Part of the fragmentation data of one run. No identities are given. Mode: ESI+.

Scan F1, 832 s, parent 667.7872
(108.0851,4) / (117.0915,3) / (157.1008,4) / (166.1258,4) / (186.1271,4)
(210.9204,3) / (233.1702,5) / (313.6960,3) / (351.2238,3) / (380.2495,4)
(389.2431,3) / (447.2884,5) / (491.3190,4) / (505.3246,4) / (545.3580,3)
(546.3779,3) / (607.4115,3) / (609.7552,3) / (620.4066,3) / (621.4082,3)
(622.0433,8) / (648.4338,4) / (657.1571,3) / (665.4329,3) / (665.4755,3)
(666.1908,4) / (667.7829,100)

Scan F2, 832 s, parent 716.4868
(186.1298,7) / (233.1722,5) / (322.1970,4) / (351.2283,4) / (351.7206,5)
(361.2605,4) / (389.2470,4) / (392.7521,4) / (395.2511,4) / (431.2797,6)
(452.7351,4) / (453.2971,6) / (453.8071,4) / (463.3011,4) / (490.9562,4)
(534.3505,4) / (553.2283,4) / (563.3689,4) / (641.2451,4) / (652.4308,4)
(659.4294,4) / (663.1172,4) / (674.4628,4) / (679.4602,8) / (705.4798,5)
(713.4830,5) / (714.2620,4) / (714.5037,4) / (714.7537,7) / (716.4805,100)

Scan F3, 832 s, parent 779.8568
(117.0890,7) / (137.1125,5) / (172.1036,6) / (320.8532,6) / (361.7305,6)
(371.2323,5) / (380.2361,7) / (423.3650,5) / (460.7950,5) / (482.3031,6)
(491.3005,6) / (496.2888,6) / (519.8292,5) / (552.0119,6) / (562.3516,5)
(563.3573,7) / (585.8835,5) / (594.8876,5) / (626.0507,5) / (636.4142,6)
(668.1255,6) / (674.9384,6) / (679.4534,7) / (686.3456,5) / (725.2403,5)
(726.8276,5) / (734.2347,6) / (736.4744,5) / (779.8533,100)

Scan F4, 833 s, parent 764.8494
(117.0940,8) / (149.1403,8) / (153.0766,8) / (157.1230,11) / (175.1290,10)
(180.1162,8) / (187.1125,7) / (233.1714,13) / (284.7990,10) / (323.2676,7)
(350.2216,7) / (361.8933,9) / (409.2502,10) / (410.7636,7) / (475.3143,7)
(499.3089,8) / (506.9997,7) / (555.8613,8) / (563.3624,12) / (583.4135,8)
(599.2985,7) / (651.0238,7) / (655.0162,7) / (695.4738,7) / (723.4608,8)
(735.1302,8) / (738.5174,8) / (756.9495,7) / (760.2767,8) / (761.5107,12)
(762.4888,8) / (764.8423,100)

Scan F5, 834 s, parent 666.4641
(108.0843,66) / (117.0920,54) / (157.1021,58) / (157.1257,53) / (175.1341,69)
(186.1216,53) / (233.1732,65) / (244.1674,56) / (351.2201,52) / (351.7246,83)
(371.2485,100) / (380.2471,80) / (389.2464,87) / (410.2698,51) / (438.2888,85)
(438.7923,53) / (447.2908,79) / (467.8138,53) / (503.3055,68) / (505.3311,58)
(563.3803,58) / (583.8765,53) / (621.4163,89) / (622.0262,73) / (663.1118,53)
(663.4494,86) / (663.6985,89) / (663.7766,55)

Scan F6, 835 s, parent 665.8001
(175.1358,83) / (215.1418,68) / (273.1848,58) / (342.2196,64) / (351.2395,59)
(371.2328,63) / (371.7401,56) / (380.2469,85) / (389.2493,87) / (409.7642,55)
(438.2824,71) / (447.2846,69) / (465.6655,59) / (467.3141,63) / (467.8082,54)
(496.3388,54) / (496.8353,85) / (505.3338,85) / (525.3512,60) / (545.3659,87)
(563.3671,79) / (621.4167,75) / (622.0197,95) / (622.4216,56) / (662.7825,79)
(663.1118,100) / (663.3648,61) / (663.4477,93) / (663.6882,67) / (663.7948,64)
(663.9351,67) / (664.2046,68)

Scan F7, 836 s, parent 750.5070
(103.0726,8) / (116.0748,7) / (162.9852,8) / (175.1317,11) / (185.1076,8)
(215.1438,8) / (233.1758,11) / (235.1604,9) / (252.1640,8) / (343.2144,8)
(388.2294,8) / (391.2215,8) / (409.7740,8) / (411.2458,13) / (417.2732,11)
(424.2571,9) / (438.2927,14) / (487.3117,9) / (495.3448,8) / (521.0005,8)
(564.3828,9) / (690.4602,7) / (692.8019,8) / (700.4426,8) / (710.9582,9)
(719.2179,7) / (732.1868,8) / (747.7449,10) / (747.8427,13) / (748.0342,8)
(748.1702,11) / (750.5049,100)

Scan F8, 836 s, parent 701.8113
(108.0835,11) / (149.1330,7) / (157.1214,7) / (159.1360,9) / (166.1253,6)
(175.1356,13) / (176.1408,9) / (185.1157,7) / (233.1778,9) / (243.1637,6)
(291.2194,7) / (334.8558,6) / (365.8909,6) / (380.2555,7) / (386.7250,6)
(389.2454,9) / (402.2579,6) / (403.2376,6) / (433.2765,8) / (447.2978,7)
(467.7827,6) / (467.8110,10) / (489.8411,6) / (540.3701,6) / (583.3812,8)
(621.3438,6) / (622.4357,6) / (640.0763,6) / (648.1006,9) / (648.6291,6)
(679.4738,7) / (682.4549,6) / (699.4861,9) / (699.9623,9) / (701.8094,100)

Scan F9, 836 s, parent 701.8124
(108.0885,6) / (115.0746,7) / (117.0934,7) / (168.1063,5) / (224.1721,5)
(267.8264,5) / (344.2253,7) / (373.2327,5) / (385.7198,5) / (409.2643,5)
(431.2903,7) / (467.3074,7) / (489.3375,7) / (494.3132,5) / (563.3810,9)
(569.3624,5) / (587.3487,5) / (601.8685,5) / (634.4307,5) / (648.7812,8)
(679.4702,5) / (682.4615,6) / (693.4074,5) / (698.0427,8) / (700.0580,5)
(700.2098,7) / (701.8093,100)

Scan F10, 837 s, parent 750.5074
(108.0842,4) / (115.0735,5) / (117.0888,3) / (133.0850,6) / (175.1361,8)
(215.1409,3) / (233.1725,5) / (338.2183,4) / (343.2180,4) / (344.2122,4)
(373.2327,4) / (388.2405,7) / (389.7405,4) / (429.2739,5) / (475.3024,5)
(512.8151,4) / (591.8961,4) / (612.4166,4) / (644.7724,4) / (648.4363,5)
(692.4762,4) / (697.1490,4) / (697.8218,3) / (702.7870,3) / (710.9474,4)
(713.4061,3) / (719.3618,4) / (737.5027,5) / (747.5175,5) / (748.2215,3)
(748.2628,3) / (750.5059,100)

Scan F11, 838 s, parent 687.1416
(108.0844,100) / (117.0912,77) / (166.1216,43) / (175.1301,63) / (215.1395,37)
(228.8115,46) / (233.1155,37) / (233.1713,51) / (244.1621,55) / (305.8672,38)
(322.1985,42) / (389.2553,58) / (447.2845,47) / (505.3339,39) / (517.3636,39)
(533.3286,58) / (547.3676,43) / (554.3616,46) / (621.4016,71) / (628.7524,63)
(629.3964,37) / (659.9506,37) / (667.4532,92) / (667.7700,90) / (669.7726,37)
(678.4469,45)

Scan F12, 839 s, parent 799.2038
(117.0906,10) / (175.1284,15) / (230.1260,7) / (269.0917,8) / (294.1680,6)
(313.2449,6) / (367.2321,6) / (404.2252,7) / (408.9123,7) / (432.2749,12)
(439.2814,7) / (449.9445,9) / (527.6767,6) / (533.3470,6) / (544.3002,6)
(553.8650,6) / (554.8537,6) / (565.3239,6) / (584.3284,7) / (598.0273,7)
(598.4216,6) / (609.4062,6) / (711.7596,7) / (735.5037,6) / (745.8746,7)
(746.3367,7) / (750.8645,9) / (751.1756,6) / (755.7566,6) / (764.0951,7)
(767.6365,6) / (771.6560,7) / (793.0538,6) / (793.5470,7) / (795.5443,10)
(799.2001,100)

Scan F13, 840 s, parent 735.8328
(107.9686,9) / (115.0804,7) / (117.0930,11) / (166.1304,7) / (175.1328,9)
(175.1470,8) / (186.1194,8) / (311.2685,7) / (334.1388,7) / (338.7017,7)
(405.2453,9) / (409.9997,7) / (410.2697,7) / (419.2597,8) / (423.9220,8)
(447.2943,13) / (461.3037,7) / (486.3676,7) / (535.3432,8) / (540.3284,8)
(540.8745,7) / (668.4393,8) / (677.4608,7) / (679.9214,7) / (695.4617,8)
(718.7056,7) / (721.4453,7) / (732.5143,8) / (733.2372,13) / (733.4744,7)
(733.5218,7) / (733.8542,7) / (735.8301,100)

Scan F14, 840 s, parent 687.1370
(108.0853,3) / (137.0957,3) / (157.1091,6) / (166.1360,3) / (176.1373,3)
(197.1127,4) / (248.1579,3) / (351.2242,3) / (367.7052,4) / (371.7501,6)
(379.7318,4) / (388.7236,5) / (389.2478,4) / (407.2961,3) / (417.2513,4)
(447.2906,5) / (492.3269,3) / (496.3427,6) / (503.3365,4) / (552.3533,4)
(554.3712,4) / (554.8691,5) / (563.3823,3) / (667.7729,5) / (671.1898,4)
(679.4410,6) / (682.1859,4) / (682.4658,3) / (687.1318,100)

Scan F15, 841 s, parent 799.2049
(151.0835,8) / (157.1239,12) / (166.0484,8) / (388.2255,8) / (388.2529,12)
(490.8106,8) / (496.8342,8) / (503.6532,9) / (526.3427,8) / (549.6810,8)
(569.6573,8) / (588.0291,8) / (603.8966,8) / (670.4630,9) / (679.4542,11)
(691.4647,8) / (729.6472,10) / (735.5186,8) / (737.1442,8) / (745.8438,10)
(746.1974,14) / (757.4805,16) / (757.9845,12) / (763.1273,10) / (768.1054,9)
(768.3206,10) / (769.5190,19) / (769.6893,8) / (770.4818,8) / (772.4856,8)
(778.0103,8) / (795.2688,8) / (795.5483,9) / (797.5387,14) / (799.2062,100)

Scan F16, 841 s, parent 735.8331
(108.0854,7) / (117.0931,6) / (132.1017,4) / (157.1056,6) / (175.1272,4)
(179.1196,4) / (186.1190,7) / (224.1722,7) / (281.8511,4) / (289.1042,4)
(380.7292,4) / (400.2539,5) / (439.8074,4) / (505.3232,6) / (511.3247,4)
(528.3264,4) / (575.3814,4) / (583.9150,4) / (587.8652,4) / (604.8851,4)
(621.4159,7) / (634.4246,6) / (671.4324,4) / (678.6823,4) / (679.4593,5)
(681.4690,5) / (690.6854,5) / (701.4896,5) / (707.7993,4) / (709.4531,5)
(716.1530,4) / (730.8844,4) / (733.2101,4) / (733.5384,5) / (733.8968,6)
(735.8314,100)

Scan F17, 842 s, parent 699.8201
(147.1201,36) / (150.0922,27) / (157.1215,39) / (179.1167,28) / (203.1764,27)
(217.1980,33) / (233.1778,49) / (314.1933,26) / (341.2838,31) / (342.2822,37)
(380.2491,40) / (389.2539,55) / (402.2544,38) / (403.2697,26) / (409.2628,33)
(411.2621,51) / (416.3104,100) / (429.2906,28) / (433.2894,36) / (491.3183,29)
(620.1094,27) / (657.6927,28) / (680.4608,29) / (696.7985,36) / (696.9708,40)
(697.1474,78) / (697.4666,55) / (697.8014,45)

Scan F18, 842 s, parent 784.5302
(117.0869,7) / (175.1404,6) / (195.8041,5) / (207.7903,6) / (285.8042,8)
(293.1962,5) / (351.2172,5) / (359.7197,6) / (370.2169,5) / (371.2554,7)
(372.2164,5) / (410.7538,6) / (438.7854,6) / (449.9405,6) / (467.2990,5)
(489.3129,6) / (501.2848,6) / (521.3232,8) / (555.8740,5) / (563.3618,6)
(594.3975,5) / (665.4407,7) / (679.4528,7) / (728.5135,5) / (731.1562,8)
(731.8240,6) / (736.4637,6) / (745.4783,6) / (758.3903,5) / (768.2657,6)
(769.5067,6) / (780.9944,5) / (782.5135,9) / (782.5993,5) / (782.8699,6)
(784.5262,100)

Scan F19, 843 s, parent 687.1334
(117.0928,3) / (137.1089,3) / (157.1000,2) / (157.1226,2) / (166.1230,4)
(175.1314,3) / (177.1133,2) / (186.1216,4) / (331.2128,2) / (342.2124,3)
(351.2243,3) / (380.2387,3) / (409.2648,3) / (438.2898,5) / (467.3091,4)
(481.9405,2) / (496.3303,4) / (505.3398,2) / (525.3502,3) / (545.3815,2)
(554.3590,3) / (563.3801,2) / (621.4122,3) / (652.4262,3) / (667.4833,2)
(679.4553,3) / (682.1996,3) / (685.1158,2) / (687.1340,100)

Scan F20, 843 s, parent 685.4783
(117.0904,32) / (175.1265,31) / (186.1232,41) / (339.1891,36) / (351.2193,47)
(380.2443,50) / (409.2624,35) / (438.2858,48) / (438.7849,54) / (447.2908,76)
(448.2974,42) / (467.8059,35) / (468.3173,31) / (496.3290,39) / (505.3285,56)
(516.3322,37) / (525.3465,30) / (563.3688,37) / (612.4125,32) / (679.4626,46)
(681.5555,41) / (682.1261,44) / (682.4745,76) / (682.5632,32) / (682.7962,100)
(683.1329,75) / (683.3929,29)

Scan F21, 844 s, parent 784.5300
(108.0886,9) / (117.0899,11) / (172.1063,5) / (175.1008,7) / (264.2773,7)
(274.0672,5) / (331.2014,5) / (339.2257,6) / (348.9643,5) / (381.2330,9)
(383.8929,5) / (410.2416,5) / (438.7771,5) / (467.8043,5) / (504.3060,5)
(525.8386,8) / (538.0408,5) / (539.3760,5) / (614.9017,5) / (621.4101,9)
(624.4152,5) / (716.2590,6) / (723.0233,5) / (727.1498,5) / (731.4871,6)
(737.5083,5) / (742.0643,5) / (743.4800,6) / (750.9166,5) / (760.8751,5)
(779.9547,5) / (781.2503,5) / (781.5344,6) / (782.2074,5) / (782.5221,5)
(784.5297,100)

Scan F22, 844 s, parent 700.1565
(117.0875,100) / (178.1133,41) / (186.1193,45) / (206.1326,45) / (226.9490,45)
(331.2095,56) / (351.2121,51) / (375.2397,40) / (389.2489,42) / (401.2380,41)
(410.2618,47) / (416.3154,77) / (417.3150,52) / (419.2527,58) / (431.2784,64)
(460.2957,49) / (487.3250,44) / (489.8105,73) / (496.8289,38) / (498.6548,41)
(549.8306,41) / (576.3914,40) / (644.4241,40) / (676.8582,47) / (696.7798,84)
(696.9517,39) / (697.1392,88) / (697.4814,76) / (697.7994,88) / (697.9186,39)
(698.4456,65)

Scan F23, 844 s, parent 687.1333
(117.0899,3) / (166.1279,2) / (175.1345,4) / (186.1254,3) / (313.2003,3)
(351.2307,2) / (389.2577,2) / (409.2613,3) / (409.7690,2) / (438.2831,3)
(438.7834,3) / (447.2917,3) / (467.3055,2) / (496.3362,1) / (496.8360,2)
(505.3364,2) / (506.3486,2) / (525.3557,1) / (554.3561,2) / (621.4200,2)
(632.5809,2) / (668.5937,1) / (679.4576,2) / (684.7900,2) / (685.1205,1)
(685.2330,2) / (687.1333,100)

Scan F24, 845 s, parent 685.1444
(108.0865,40) / (117.0901,72) / (175.1315,79) / (186.1206,61) / (228.8206,32)
(313.2013,54) / (331.2055,56) / (371.2437,36) / (380.2459,80) / (380.7390,37)
(389.2501,64) / (438.2860,61) / (447.2922,58) / (495.3195,40) / (496.3274,35)
(496.8262,31) / (503.3232,34) / (505.3333,100) / (525.3472,59) / (554.3737,36)
(583.3735,38) / (603.4063,32) / (621.4213,46) / (640.4136,31) / (679.4499,43)
(682.1258,72) / (682.4765,59) / (682.7934,85)

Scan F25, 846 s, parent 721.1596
(115.0766,9) / (144.0800,6) / (157.1221,7) / (175.1331,10) / (179.1106,6)
(186.1160,10) / (190.1205,6) / (229.1519,6) / (233.1728,10) / (313.2050,8)
(348.2173,6) / (389.2459,8) / (402.7763,7) / (417.7205,6) / (419.2579,6)
(427.1447,6) / (430.9207,7) / (432.2975,6) / (505.3240,11) / (515.3330,7)
(518.6907,6) / (563.3651,8) / (624.3536,6) / (661.4454,6) / (667.4499,14)
(667.7800,10) / (668.4460,9) / (718.1187,6) / (718.5027,6) / (719.4879,14)
(719.5789,9) / (721.1557,100)

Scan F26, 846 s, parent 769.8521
(156.9618,6) / (186.1230,6) / (195.1366,5) / (195.1560,5) / (204.1599,6)
(286.8311,5) / (330.1851,6) / (330.6986,6) / (377.2241,6) / (380.2438,5)
(393.1859,6) / (439.3023,6) / (445.2763,10) / (446.2876,5) / (453.2941,7)
(533.3654,5) / (545.3721,9) / (553.6917,5) / (557.2659,7) / (563.3686,7)
(580.7067,7) / (593.3835,6) / (607.3657,6) / (623.3992,5) / (688.1767,6)
(701.5806,6) / (702.0499,6) / (713.4916,7) / (716.8748,6) / (726.2177,6)
(726.4573,7) / (729.7707,6) / (730.2224,6) / (730.5017,7) / (766.1583,6)
(769.8564,100)

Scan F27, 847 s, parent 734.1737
(117.0889,54) / (209.0227,43) / (233.1678,83) / (235.0459,43) / (372.2375,45)
(391.2475,42) / (402.7457,42) / (409.2680,73) / (410.7495,41) / (423.2625,76)
(436.2750,43) / (473.9563,41) / (563.3595,53) / (588.3621,42) / (623.4016,41)
(644.8833,43) / (648.4465,40) / (658.1062,45) / (687.4720,58) / (687.7956,48)
(695.5106,58) / (711.2977,46) / (730.1740,40) / (731.1562,95) / (731.4825,59)
(731.8378,48) / (732.1522,100) / (732.4704,69)

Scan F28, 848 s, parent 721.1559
(175.1355,5) / (331.2043,4) / (375.2294,5) / (380.2452,6) / (389.2547,8)
(408.2271,4) / (419.2391,4) / (430.2899,4) / (434.2861,5) / (451.7954,4)
(460.7866,4) / (489.2950,5) / (505.3275,4) / (525.3556,6) / (582.3865,4)
(591.4218,4) / (607.4083,4) / (611.4094,4) / (656.9325,4) / (667.7795,5)
(668.1282,6) / (668.4310,6) / (678.1940,4) / (679.4500,4) / (681.4501,4)
(699.7527,5) / (703.7225,4) / (706.4653,4) / (712.9442,4) / (717.8094,4)
(719.1409,4) / (721.1558,100)

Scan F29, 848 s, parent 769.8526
(115.0756,5) / (117.0918,7) / (202.1402,5) / (301.1696,5) / (400.2577,5)
(418.2820,5) / (475.3048,6) / (482.2855,5) / (489.8455,5) / (547.9000,5)
(560.6631,5) / (610.4138,5) / (621.4082,7) / (641.9406,6) / (687.1382,6)
(704.8317,5) / (708.8371,5) / (711.4783,6) / (711.8234,5) / (721.5200,6)
(726.6934,5) / (728.7422,5) / (728.9698,5) / (729.2567,5) / (757.1628,5)
(757.7872,5) / (765.9061,5) / (766.4736,5) / (769.8547,100)

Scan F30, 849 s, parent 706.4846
(108.0879,19) / (115.0756,15) / (117.0933,14) / (157.1234,14) / (166.1278,10)
(174.0698,10) / (175.1288,18) / (188.1007,9) / (233.1642,10) / (291.2328,11)
(317.2235,9) / (371.2366,13) / (389.2466,15) / (438.2916,9) / (438.7820,11)
(447.2873,9) / (479.3613,9) / (505.3291,14) / (525.8561,14) / (537.2422,10)
(539.3154,9) / (563.3647,10) / (574.5218,9) / (621.3904,13) / (635.1860,9)
(666.9318,13) / (673.1449,10) / (686.8052,19) / (687.1265,25) / (687.4691,16)
(687.8097,9) / (688.1241,11) / (702.8156,12) / (703.9610,16) / (704.1881,10)
(706.4802,100)

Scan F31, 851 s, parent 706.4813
(117.0915,4) / (175.1296,5) / (215.1467,3) / (233.1707,3) / (371.1553,3)
(389.2392,5) / (418.2491,3) / (438.8054,5) / (447.2862,5) / (467.3058,7)
(487.3289,4) / (495.3311,4) / (506.3391,5) / (525.3411,4) / (564.3707,4)
(604.4065,3) / (680.4607,5) / (686.8058,3) / (686.8524,3) / (687.1417,3)
(701.2956,3) / (703.4664,5) / (703.7123,5) / (703.9640,6) / (704.2094,6)
(706.4800,100)

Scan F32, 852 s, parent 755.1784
(117.0902,7) / (208.1344,5) / (218.1521,5) / (267.1721,5) / (359.1948,4)
(389.2488,7) / (395.2484,8) / (466.0904,5) / (467.2971,6) / (497.8680,5)
(521.1545,5) / (540.8416,4) / (563.3826,5) / (585.8685,5) / (606.4094,5)
(645.0905,5) / (663.1033,5) / (670.0966,5) / (679.4340,6) / (701.4777,5)
(702.8939,4) / (706.8087,6) / (707.1526,5) / (709.4673,5) / (714.9636,10)
(721.8937,5) / (736.3441,6) / (736.4953,5) / (736.7708,5) / (741.1204,5)
(742.5026,5) / (755.1799,100)

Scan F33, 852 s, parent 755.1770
(115.0789,7) / (117.0912,5) / (173.1521,6) / (175.1317,11) / (215.1416,5)
(231.1627,5) / (233.1063,5) / (234.8293,6) / (245.1261,5) / (291.2060,5)
(357.2250,6) / (445.2665,5) / (447.2929,8) / (453.2983,5) / (459.8173,5)
(481.8047,5) / (508.3405,5) / (524.3354,5) / (539.3504,6) / (540.3497,7)
(563.3773,6) / (569.3976,5) / (591.3007,5) / (681.4514,5) / (697.1294,6)
(715.2309,7) / (715.6461,5) / (719.4472,7) / (735.8073,8) / (739.1933,6)
(749.9185,5) / (750.0220,5) / (751.5016,7) / (753.4875,5) / (755.1786,100)

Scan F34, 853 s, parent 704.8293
(117.0906,85) / (175.1355,54) / (186.1286,56) / (215.1393,51) / (255.1507,71)
(256.1595,39) / (322.2091,49) / (389.2535,88) / (390.2592,44) / (400.2616,47)
(409.2528,50) / (438.2848,97) / (467.3097,47) / (495.3170,42) / (496.3286,46)
(496.8287,74) / (506.3523,41) / (526.3558,37) / (554.3757,47) / (564.3651,36)
(583.3971,64) / (583.8960,39) / (621.4151,42) / (648.3806,37) / (679.4551,45)
(701.4785,52) / (701.8044,100) / (702.1225,48) / (702.1598,59) / (702.4747,37)
(702.8298,36)

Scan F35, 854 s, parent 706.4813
(117.0895,2) / (371.2314,2) / (380.2487,2) / (389.2484,4) / (438.2865,6)
(438.7791,2) / (439.2954,2) / (447.2920,4) / (467.3081,2) / (495.3206,2)
(496.3239,4) / (496.8143,3) / (503.3215,2) / (505.3236,2) / (525.3436,2)
(526.3381,2) / (562.3624,2) / (583.3711,2) / (619.4060,2) / (621.4103,2)
(686.7939,2) / (702.9722,2) / (703.4611,2) / (703.9685,2) / (704.2733,2)
(704.7043,2) / (706.4801,100)

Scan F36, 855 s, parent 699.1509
(157.1078,49) / (175.1325,54) / (186.1215,48) / (215.1396,71) / (293.1824,43)
(351.2267,45) / (351.7260,42) / (380.2517,54) / (380.7430,36) / (387.2398,49)
(389.2535,98) / (409.2653,89) / (409.7656,63) / (429.2878,50) / (438.2848,91)
(438.7817,58) / (445.2764,38) / (447.2939,65) / (467.3030,95) / (467.8051,39)
(468.8101,52) / (496.3279,100) / (504.3382,37) / (505.3356,83) / (516.3438,37)
(525.3505,40) / (525.8493,61) / (554.3723,64) / (583.3856,56) / (621.4167,47)
(632.9163,40) / (667.4928,36) / (679.4631,46) / (680.4565,43) / (696.8147,40)
(697.1354,71)

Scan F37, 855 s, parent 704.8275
(108.0835,46) / (117.0926,37) / (175.1265,44) / (186.1227,40) / (244.1576,61)
(389.2432,76) / (409.2632,76) / (409.7618,100) / (438.2860,62) / (438.7769,36)
(447.2931,82) / (448.2844,32) / (466.2926,43) / (467.3100,64) / (467.8159,34)
(506.3385,39) / (516.8431,39) / (554.3755,37) / (555.3864,33) / (563.3806,52)
(564.3779,31) / (611.4075,33) / (679.4519,34) / (680.4474,38) / (701.4719,66)
(701.8069,85) / (702.4929,63)

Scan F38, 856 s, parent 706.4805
(175.1340,2) / (186.1229,2) / (273.6950,2) / (342.2257,2) / (351.2262,3)
(380.2522,2) / (409.2652,3) / (409.7664,2) / (438.2898,5) / (438.7905,3)
(447.2953,2) / (467.3116,3) / (495.8352,2) / (505.3394,2) / (525.3531,2)
(563.3833,2) / (621.4160,2) / (679.4638,4) / (696.1882,2) / (703.4450,2)
(703.7189,3) / (703.9623,3) / (704.2238,2) / (704.7862,2) / (704.8671,2)
(706.4813,100)

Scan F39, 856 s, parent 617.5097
(117.0922,4) / (117.9586,4) / (212.9166,4) / (242.9251,5) / (249.8947,4)
(267.9442,4) / (269.9370,7) / (289.9457,5) / (290.0117,4) / (321.2386,59)
(322.2399,18) / (323.2522,12) / (329.9551,6) / (331.9579,6) / (331.9959,5)
(334.9506,4) / (352.9382,6) / (353.9613,5) / (358.2340,5) / (369.7767,5)
(393.9679,13) / (413.9750,10) / (415.9600,5) / (455.9904,7) / (467.2990,4)
(475.9899,13) / (477.9859,20) / (496.8166,5) / (522.2353,6) / (523.2280,5)
(540.0019,30) / (558.0150,11) / (583.6938,4) / (602.0300,5) / (615.4132,4)
(617.5103,100)

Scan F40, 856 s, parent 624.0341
(331.9535,2) / (393.9710,4) / (413.9766,2) / (455.9858,2) / (475.9921,2)
(477.9877,5) / (540.0048,11) / (558.0144,4) / (622.0283,100) / (624.0345,3)

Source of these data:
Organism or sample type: Homo sapiens
Mass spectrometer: maXis
Material: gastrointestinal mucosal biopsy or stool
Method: aqueous extract, maXis
Dataset: Human dataset
